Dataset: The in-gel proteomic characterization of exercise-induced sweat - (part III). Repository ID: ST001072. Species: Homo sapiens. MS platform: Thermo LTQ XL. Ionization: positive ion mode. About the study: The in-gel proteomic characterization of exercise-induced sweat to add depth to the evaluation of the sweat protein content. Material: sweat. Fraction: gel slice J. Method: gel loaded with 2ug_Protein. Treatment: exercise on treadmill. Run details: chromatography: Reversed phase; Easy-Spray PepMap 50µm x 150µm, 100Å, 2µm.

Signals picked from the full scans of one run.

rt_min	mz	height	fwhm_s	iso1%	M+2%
40.65	941.162	3.3e5	84	-	-
40.65	831.432	2.0e5	54	-	-
40.65	886.820	1.9e5	25	-	-
40.65	783.911	1.5e5	26	-	-
40.65	1261.825	1.4e5	31	-	-
40.65	951.486	1.0e5	97	-	-
40.65	1065.081	9.6e4	25	-	-
40.73	667.827	3.6e5	20	-	-
40.73	889.098	3.3e5	20	137	-
40.73	1009.041	3.1e5	31	-	-
40.73	724.352	2.0e5	50	-	-
40.73	1255.821	1.7e5	19	-	-
40.73	1463.756	1.3e5	94	-	-
40.73	937.479	1.3e5	55	-	-
40.81	920.963	2.8e5	27	-	-
40.81	724.602	1.9e5	21	-	-
40.81	941.444	1.5e5	36	-	-
40.81	706.374	1.4e5	56	-	-
40.81	907.920	1.2e5	44	-	-
40.81	570.347	1.0e5	54	-	-
40.89	936.814	3.1e5	117	-	-
40.89	676.998	1.9e5	140	-	-
40.89	970.008	1.6e5	117	-	-
40.89	981.479	8.9e4	40	-	-
40.98	1041.527	1.9e5	104	-	-
40.98	883.465	1.7e5	43	90	-
40.98	1140.598	1.2e5	75	-	-
40.98	683.349	1.2e5	146	-	-
40.98	649.832	1.1e5	49	-	-
40.98	942.811	8.5e4	44	-	-
41.08	555.257	4.1e5	19	-	-
41.08	367.233	4.0e5	28	-	-
41.08	700.364	3.9e5	80	-	-
41.08	708.124	3.2e5	107	-	-
41.08	869.445	2.5e5	150	43	-
41.08	395.228	2.3e5	24	-	-
41.08	833.929	2.1e5	34	103	-
41.08	470.332	1.8e5	28	-	-
41.08	815.893	1.7e5	24	-	-
41.08	697.545	1.4e5	57	-	-
41.08	771.380	1.3e5	69	-	-
41.08	527.263	1.3e5	30	-	-
41.08	470.187	1.2e5	44	-	-
41.08	697.945	1.2e5	106	-	-
41.08	947.818	1.0e5	36	-	-
41.08	1010.551	7.7e4	58	-	-
41.19	1169.596	2.2e5	194	-	-
41.19	677.362	1.8e5	110	-	-
41.19	742.870	1.4e5	161	-	-
41.19	1071.530	1.4e5	131	-	-
41.19	804.430	1.3e5	56	-	-
41.19	585.802	1.3e5	124	-	-
41.19	871.931	1.0e5	44	-	-
41.19	908.068	1.0e5	40	-	-
41.19	881.972	9.9e4	32	-	-
41.19	970.511	8.8e4	36	-	-
41.19	1366.693	7.3e4	74	-	-
41.19	654.808	5.6e4	36	-	-
41.29	863.255	3.1e5	45	-	-
41.29	968.517	8.8e4	177	-	-
41.38	863.054	3.3e5	37	-	-
41.38	1431.561	3.1e5	25	-	-
41.38	1431.894	3.1e5	25	-	-
41.38	862.854	3.0e5	25	-	-
41.38	719.379	2.7e5	25	-	-
41.38	512.195	2.4e5	45	-	-
41.38	642.342	1.6e5	93	-	-
41.38	491.243	1.4e5	119	-	-
41.49	719.212	2.4e5	32	133	-
41.49	1376.866	2.2e5	25	356	-
41.49	811.796	9.9e4	38	-	-
41.49	806.427	8.1e4	55	-	-
41.60	677.332	1.5e5	153	-	-
41.60	671.496	1.3e5	50	-	-
41.60	899.448	1.3e5	79	-	-
41.70	1158.457	4.2e5	36	-	-
41.70	1158.792	2.9e5	36	109	-
41.70	1261.163	2.7e5	63	39	-
41.70	951.605	2.7e5	36	-	-
41.70	1327.541	2.3e5	36	102	-
41.70	1226.503	1.9e5	43	-	-
41.70	1905.240	1.8e5	56	-	-
41.70	1507.184	1.7e5	25	-	-
41.70	1481.085	1.7e5	43	180	-
41.70	1261.831	1.6e5	69	-	-
41.70	1892.981	1.6e5	69	127	-
41.70	1395.607	1.6e5	43	-	-
41.70	454.154	1.2e5	43	-	-
41.70	1964.838	1.1e5	25	106	-
41.70	1535.792	6.8e4	169	-	-
41.81	1409.571	3.5e5	36	-	-
41.81	1262.481	3.0e5	84	-	-
41.81	1261.498	2.8e5	50	-	-
41.81	1283.844	2.3e5	25	-	-
41.81	1506.386	2.1e5	25	-	-
41.81	1575.129	2.0e5	25	-	-
41.81	1514.787	1.8e5	30	-	-
41.81	1898.728	1.6e5	37	-	-
41.81	951.354	1.6e5	43	-	-
41.81	1657.158	1.5e5	36	-	-
41.81	1923.756	1.5e5	25	110	-
41.81	1903.492	1.4e5	43	-	-
41.81	952.629	1.4e5	36	-	-
41.81	1284.176	1.3e5	30	-	-
41.81	1894.479	1.2e5	30	-	-
41.81	1757.699	1.1e5	57	119	-
41.81	1591.632	1.0e5	30	97	-
41.81	1889.898	9.4e4	30	-	-
41.93	690.944	3.0e5	18	-	-
41.93	690.744	2.9e5	23	-	-
41.93	1264.485	2.5e5	56	160	-
41.93	715.859	2.1e5	18	-	-
41.93	1655.651	1.6e5	25	99	-
41.93	941.475	1.3e5	76	-	-
41.93	1395.858	1.1e5	63	-	-
41.93	871.683	9.0e4	50	-	-
41.93	1913.716	7.7e4	57	133	-
41.93	1810.207	6.2e4	38	-	-
42.02	1894.721	3.5e5	56	30	45
42.02	1158.124	2.2e5	43	-	-
42.02	1882.477	1.9e5	37	286	-
42.02	1892.723	1.4e5	43	221	-
42.02	1010.054	1.3e5	125	-	-
42.02	1888.228	9.5e4	37	145	-
42.02	1281.813	9.1e4	37	-	-
42.12	1901.701	1.5e5	56	122	-
42.12	1273.795	1.3e5	69	-	-
42.12	1277.802	1.2e5	76	-	-
42.12	1275.464	1.1e5	65	141	-
42.12	777.387	1.0e5	124	-	-
42.12	1565.606	8.0e4	76	-	-
42.12	981.481	7.3e4	110	-	-
42.12	1910.689	6.2e4	36	-	-
42.20	1267.803	1.8e5	69	163	-
42.20	695.346	1.5e5	57	-	-
42.20	697.547	1.3e5	44	-	-
42.20	863.454	1.1e5	66	-	-
42.20	1271.140	1.1e5	69	-	-
42.20	697.348	1.0e5	43	-	-
42.20	1888.473	9.6e4	50	128	-
42.20	710.615	9.5e4	72	-	-
42.20	1914.236	9.0e4	50	-	-
42.20	1107.626	8.9e4	44	-	-
42.20	1276.160	8.5e4	43	204	-
42.20	743.369	7.7e4	119	-	-
42.20	1566.105	7.4e4	43	-	-
42.32	717.350	3.0e5	20	136	-
42.32	1270.804	1.6e5	65	-	-
42.32	1075.521	1.6e5	20	128	-
42.32	1273.125	1.2e5	63	-	-
42.32	831.450	9.0e4	66	-	-
42.32	1280.787	8.0e4	61	-	-
42.32	783.244	7.3e4	78	-	-
42.32	1464.759	5.8e4	99	-	-
42.32	429.087	5.3e4	129	-	-
42.44	809.681	3.1e5	38	-	-
42.44	1225.790	8.8e4	41	-	-
42.44	712.377	8.3e4	67	-	-
42.54	711.628	5.0e4	100	-	-
42.65	950.483	1.6e5	26	-	-
42.65	948.837	1.6e5	26	96	-
42.65	812.596	1.4e5	97	-	-
42.65	950.231	9.6e4	53	-	-
42.65	1408.235	7.7e4	115	123	-
42.65	765.361	5.7e4	87	-	-
42.65	951.152	5.4e4	94	-	-
42.65	596.955	5.2e4	33	-	-
42.76	905.464	1.8e5	34	-	-
42.76	690.378	5.7e4	115	-	-
42.76	435.225	3.6e4	59	-	-
42.88	926.957	1.7e5	61	66	-
42.88	942.478	1.0e5	140	-	-
42.88	929.967	9.6e4	72	-	-
42.88	839.749	8.1e4	66	-	-
42.88	899.454	6.9e4	66	-	-
42.88	1077.906	5.4e4	81	-	-
42.88	947.820	5.2e4	101	-	-
42.88	935.943	5.0e4	53	-	-
42.88	1276.678	4.9e4	34	-	-
42.88	536.269	4.8e4	59	-	-
42.88	805.922	4.0e4	41	-	-
43.00	1176.234	1.9e5	32	-	-
43.00	930.313	1.7e5	34	-	-
43.11	835.426	3.4e5	19	-	-
43.11	888.924	3.3e5	27	94	-
43.11	866.172	2.1e5	25	-	-
43.11	719.713	8.1e4	94	-	-
43.11	811.795	7.3e4	66	-	-
43.11	1212.792	7.2e4	46	-	-
43.11	917.111	6.7e4	53	-	-
43.11	951.813	4.4e4	54	-	-
43.11	719.879	3.4e4	60	-	-
43.22	774.908	5.5e4	122	-	-
43.22	1409.737	5.2e4	100	-	-
43.32	1352.520	1.2e5	25	-	-
43.32	751.050	1.1e5	31	-	-
43.32	1084.652	3.8e4	75	-	-
43.42	901.059	1.6e5	38	-	-
43.42	1071.904	1.2e5	19	117	-
43.42	900.858	7.9e4	67	-	-
43.42	1353.187	7.5e4	33	-	-
43.42	751.386	6.7e4	66	-	-
43.42	881.975	6.0e4	55	-	-
43.42	741.433	5.9e4	68	-	-
43.42	1006.539	5.3e4	108	-	-
43.52	899.061	3.9e5	21	-	-
43.52	1127.078	3.5e5	21	-	-
43.52	899.261	3.3e5	21	-	-
43.52	1126.826	2.5e5	21	91	-
43.52	899.463	2.5e5	28	-	-
43.52	905.065	2.1e5	34	-	-
43.52	898.660	1.9e5	28	74	-
43.52	905.264	1.8e5	70	-	-
43.52	1127.577	1.4e5	76	-	-
43.52	901.260	1.1e5	34	-	-
43.52	898.259	1.1e5	41	-	-
43.52	827.918	9.4e4	41	150	-
43.52	827.753	9.2e4	21	118	-
43.64	904.666	2.8e5	28	-	-
43.64	904.866	2.4e5	34	-	-
43.64	677.360	6.9e4	49	-	-
43.64	930.260	4.7e4	47	-	-
43.64	549.963	3.0e4	62	-	-
43.77	751.217	5.4e4	66	-	-
43.89	797.557	1.6e5	61	-	-
43.89	1147.342	1.5e5	61	-	-
43.89	1115.081	1.3e5	61	-	-
43.89	1395.221	9.4e4	74	-	-
43.89	797.844	8.8e4	20	-	-
43.89	1007.540	5.7e4	28	-	-
43.89	788.449	5.4e4	28	-	-
43.89	1171.587	4.5e4	81	-	-
44.00	1115.578	3.9e5	28	-	-
44.00	1114.831	1.4e5	28	-	-
44.00	797.271	1.3e5	28	-	-
44.00	1394.971	1.1e5	28	-	-
44.00	1147.093	1.1e5	61	-	-
44.00	690.745	5.5e4	28	-	-
44.10	1255.594	3.0e5	21	-	-
44.10	801.739	2.5e5	21	147	-
44.10	838.735	1.3e5	43	-	-
44.36	857.297	7.8e4	41	96	-
44.48	1116.976	4.3e5	54	-	-
44.48	1107.173	3.8e5	32	-	-
44.48	560.783	3.6e5	28	-	-
44.48	1003.541	3.4e5	26	-	-
44.48	1106.972	3.3e5	20	-	-
44.48	937.150	2.9e5	54	131	-
44.48	1068.568	2.7e5	28	-	-
44.48	921.645	2.5e5	48	86	-
44.48	1107.077	2.3e5	26	155	-
44.48	1117.576	2.3e5	39	-	-
44.48	972.978	2.2e5	33	-	-
44.48	1117.175	2.1e5	46	-	-
44.48	858.934	2.1e5	20	-	-
44.48	1117.378	2.0e5	60	-	-
44.48	858.683	2.0e5	54	-	-
44.48	920.310	1.8e5	35	-	-
44.48	711.338	1.8e5	35	-	-
44.48	931.645	1.6e5	53	55	-
44.48	932.479	1.6e5	74	70	-
44.48	857.463	1.4e5	28	-	-
44.48	942.145	1.4e5	121	-	-
44.48	936.987	1.4e5	26	137	-
44.48	889.067	1.4e5	48	-	-
44.48	797.700	1.3e5	74	-	-
44.48	496.262	1.3e5	47	-	-
44.48	1124.578	8.3e4	54	-	-
44.58	779.365	4.0e5	26	41	-
44.58	795.415	3.5e5	46	-	-
44.58	1143.846	3.3e5	26	-	-
44.58	991.517	3.0e5	26	-	-
44.58	1139.086	2.5e5	39	-	-
44.58	1142.591	2.4e5	41	-	-
44.58	1000.998	2.0e5	26	67	-
44.58	1144.242	1.8e5	54	36	-
44.58	836.993	1.8e5	82	-	-
44.58	1120.559	1.8e5	26	-	-
44.58	931.483	1.5e5	77	-	-
44.58	921.811	1.5e5	54	221	-
44.58	1139.588	1.4e5	92	-	-
44.58	967.024	1.3e5	46	79	-
44.58	915.712	1.2e5	24	-	-
44.58	439.720	1.0e5	26	-	-
44.58	887.205	8.4e4	54	-	-
44.58	966.773	8.0e4	62	-	-
44.58	710.837	7.4e4	100	-	-
44.58	1220.278	7.3e4	77	-	-
44.58	933.148	6.3e4	60	153	-
44.69	1109.374	1.9e5	46	-	-
44.69	920.144	1.1e5	121	106	-
44.69	1147.594	1.0e5	74	-	-
44.69	1109.174	9.6e4	85	-	-
44.69	795.844	8.3e4	129	-	-
44.78	931.314	2.6e5	54	-	-
44.78	891.830	2.5e5	34	-	-
44.78	890.827	2.1e5	26	-	-
44.78	922.310	2.0e5	77	-	-
44.78	934.143	6.8e4	105	-	-
44.89	891.028	4.0e5	26	29	-
44.89	742.856	2.4e5	26	-	-
44.89	742.691	2.1e5	42	78	-
44.89	1111.220	7.8e4	40	-	-
44.89	944.089	7.8e4	109	-	-
44.89	1409.238	5.8e4	155	-	-
44.89	999.491	5.7e4	195	-	-
45.00	1172.114	1.1e5	49	-	-
45.00	949.653	6.3e4	53	-	-
45.00	949.489	5.9e4	66	-	-
45.00	449.725	5.3e4	172	-	-
45.00	1004.791	4.5e4	65	-	-
45.00	743.120	4.4e4	60	-	-
45.13	926.890	1.1e5	30	-	-
45.13	893.464	1.1e5	110	-	-
45.13	932.814	8.9e4	91	-	-
45.13	931.814	8.1e4	92	-	-
45.25	1110.976	1.5e5	56	-	-
45.25	927.091	7.0e4	171	-	-
45.25	920.642	6.8e4	39	-	-
45.25	1396.964	5.5e4	56	-	-
45.25	1167.609	5.1e4	72	-	-
45.25	1031.550	5.1e4	67	-	-
45.25	1006.539	4.7e4	78	-	-
45.38	928.817	3.9e5	78	-	-
45.38	1035.804	2.8e5	31	-	-
45.38	1068.564	2.1e5	31	-	-
45.38	795.701	1.6e5	93	-	-
45.38	1004.292	1.4e5	98	-	-
45.38	1067.350	1.1e5	89	-	-
45.38	1139.838	1.1e5	46	-	-
45.38	1004.540	1.0e5	46	-	-
45.38	1067.752	9.7e4	23	-	-
45.38	676.998	8.5e4	118	-	-
45.38	1104.364	6.8e4	45	-	-
45.38	933.482	6.1e4	38	81	-
45.38	898.661	6.0e4	53	-	-
45.38	877.460	5.3e4	53	-	-
45.38	832.436	4.5e4	53	-	-
45.38	915.961	4.5e4	112	-	-
45.38	947.818	4.3e4	44	-	-
45.78	976.489	8.5e4	105	-	-
45.78	915.464	7.0e4	112	-	-
45.78	1003.291	5.7e4	59	-	-
45.78	919.810	5.5e4	53	-	-
45.78	937.891	5.2e4	52	-	-
45.78	1167.107	4.1e4	46	-	-
45.89	1489.218	2.2e5	66	-	-
45.89	1087.264	2.0e5	28	180	-
45.89	741.433	1.1e5	28	-	-
45.89	1140.089	1.1e5	21	83	-
45.89	946.655	8.0e4	74	193	-
45.89	1496.547	7.4e4	73	-	-
45.89	1499.528	7.2e4	66	-	-
45.89	1136.385	6.8e4	81	-	-
45.89	1035.305	4.7e4	36	-	-
45.89	905.262	4.1e4	53	-	-
46.00	1105.925	2.8e5	59	98	-
46.00	947.154	1.7e5	119	-	-
46.00	1044.543	1.4e5	30	-	-
46.00	1050.348	1.4e5	81	-	-
46.00	1882.226	1.3e5	59	146	-
46.00	1044.941	1.2e5	74	-	-
46.00	1495.882	6.8e4	65	114	-
46.00	1119.577	5.6e4	74	-	-
46.00	1118.974	5.5e4	120	-	-
46.00	1491.868	5.4e4	59	-	-
46.00	1377.533	5.4e4	65	-	-
46.00	1737.683	5.3e4	44	-	-
46.00	1493.860	4.8e4	44	281	-
46.00	683.350	4.7e4	60	-	-
46.00	819.285	4.6e4	51	-	-
46.00	1112.081	4.5e4	167	-	-
46.00	1096.325	4.5e4	128	-	-
46.11	1064.552	4.1e5	30	-	-
46.11	1063.952	3.8e5	30	-	-
46.11	1064.754	3.1e5	24	-	-
46.11	366.138	2.0e5	59	-	-
46.11	1106.677	1.9e5	52	-	-
46.11	1479.573	1.9e5	66	209	-
46.11	1489.551	1.8e5	66	-	-
46.11	1050.548	1.6e5	81	-	-
46.11	1105.674	1.0e5	65	-	-
46.11	1473.592	9.2e4	89	-	-
46.11	1499.865	7.7e4	73	-	-
46.11	1737.181	7.4e4	51	54	-
46.11	1486.543	7.4e4	59	258	-
46.11	1474.092	7.2e4	51	-	-
46.11	1377.199	5.8e4	51	-	-
46.11	1377.865	5.5e4	51	-	-
46.11	1761.755	4.9e4	44	-	-
46.11	1201.617	4.4e4	182	-	-
46.11	677.498	4.4e4	104	-	-
46.11	1501.532	4.4e4	58	163	-
46.11	857.463	4.1e4	111	-	-
46.25	1106.176	3.1e5	73	-	-
46.25	1488.886	1.8e5	73	81	-
46.25	1487.902	1.5e5	58	-	-
46.25	947.488	1.2e5	105	-	-
46.25	1495.221	7.8e4	58	110	-
46.25	1500.195	7.6e4	30	-	-
